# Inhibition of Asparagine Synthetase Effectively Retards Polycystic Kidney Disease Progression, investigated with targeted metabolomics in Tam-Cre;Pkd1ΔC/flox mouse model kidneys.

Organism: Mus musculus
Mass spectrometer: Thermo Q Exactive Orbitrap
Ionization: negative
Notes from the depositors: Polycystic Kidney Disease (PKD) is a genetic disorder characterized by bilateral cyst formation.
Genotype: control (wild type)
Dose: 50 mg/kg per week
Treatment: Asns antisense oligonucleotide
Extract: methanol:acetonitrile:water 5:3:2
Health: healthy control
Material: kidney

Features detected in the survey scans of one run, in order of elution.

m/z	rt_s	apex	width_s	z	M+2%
271.192	120	1.5e5	3	-	-
330.211	120	1.4e5	1	-	-
400.216	120	1.4e5	1	-	-
169.087	120	1.3e5	6	-	-
269.212	120	1.1e5	2	-	-
860.581	120	8.5e4	6	-	-
146.035	120	6.7e4	24	-	-
480.310	120	6.5e4	2	-	-
315.181	120	6.4e4	2	-	-
205.160	120	6.2e4	1	-	-
473.249	120	3.1e5	1	2	-
351.217	120	3.0e5	1	1	-
395.244	120	2.7e5	1	-	-
415.234	120	2.6e5	2	-	-
831.595	120	2.6e5	9	1	-
923.506	120	2.3e5	1	1	-
66.591	120	2.2e5	1	-	-
827.564	120	2.2e5	14	1	-
846.614	120	1.8e5	15	1	-
653.302	120	1.0e5	1	-	-
439.125	120	9.3e4	1	-	-
604.362	120	8.5e4	1	-	-
535.304	120	7.9e4	1	-	-
834.566	120	7.6e4	11	-	-
135.043	120	5.5e4	12	-	-
448.274	120	2.8e5	2	-	-
439.270	120	2.0e5	1	-	-
403.195	120	1.7e5	2	-	-
483.297	120	1.6e5	1	-	-
870.621	120	1.3e5	11	-	-
411.242	120	1.2e5	1	-	-
241.108	120	6.6e4	3	-	-
571.349	120	6.4e4	1	-	-
227.129	120	5.7e4	5	-	-
94.981	120	5.3e4	3	-	-
747.566	120	5.2e5	12	-	-
474.257	120	3.8e5	1	2	-
561.814	120	2.0e5	1	2	-
819.595	120	1.7e5	9	-	-
407.280	120	1.5e5	1	-	-
290.197	120	1.2e5	1	-	-
527.323	120	1.2e5	1	-	-
362.172	120	8.5e4	1	-	-
760.513	120	8.3e4	13	-	-
435.252	120	7.4e4	1	-	-
455.268	120	7.3e4	8	-	-
789.527	120	6.9e4	3	-	-
301.202	120	5.9e4	2	-	-
257.176	121	4.0e5	2	1	-
486.257	121	3.3e5	2	2	-
753.383	121	2.6e5	1	-	-
481.295	121	2.5e5	1	-	-
253.144	121	9.4e4	2	-	-
817.579	121	9.4e4	6	-	-
431.228	121	8.6e4	4	-	-
156.991	121	6.5e4	5	-	-
893.611	121	5.7e4	5	-	-
841.579	121	5.9e5	19	-	-
389.197	121	5.8e5	1	1	-
845.611	121	5.8e5	15	-	-
80.917	121	4.7e5	6	-	-
729.383	121	1.4e5	1	-	-
403.140	121	1.2e5	1	-	-
499.265	121	1.2e5	1	-	-
269.176	121	1.0e5	7	-	-
221.128	121	7.6e4	3	-	-
389.237	121	7.5e4	18	-	-
333.247	121	6.0e4	1	-	-
925.521	121	5.5e4	1	-	-
417.211	121	5.3e5	2	1	-
417.155	121	3.9e5	1	1	-
748.569	121	2.4e5	11	-	-
353.215	121	2.1e5	3	1	-
287.186	121	1.9e5	2	-	-
232.098	121	1.8e5	1	-	-
678.362	121	1.1e5	1	-	-
715.511	121	7.6e4	8	-	-
236.105	121	7.6e4	1	-	-
251.060	121	5.7e4	1	-	-
832.513	121	5.7e4	6	-	-
261.985	121	5.7e4	5	-	-
469.292	121	5.6e4	3	-	-
425.258	121	6.1e5	1	1	-
818.592	121	3.6e5	14	-	-
390.268	121	3.0e5	1	1	-
888.576	121	2.9e5	12	1	-
356.226	121	2.4e5	2	-	-
363.221	121	1.8e5	1	-	-
787.511	121	1.5e5	12	-	-
285.171	121	1.4e5	3	-	-
291.160	121	1.4e5	3	-	-
487.265	121	1.3e5	1	1	-
697.357	121	1.2e5	1	-	-
158.061	121	1.1e5	1	-	-
357.192	121	8.4e4	9	-	-
608.320	121	7.7e4	1	-	-
892.607	121	7.4e4	10	-	-
97.328	121	6.7e4	4	-	-
837.547	121	6.7e4	5	-	-
824.544	121	6.5e4	10	-	-
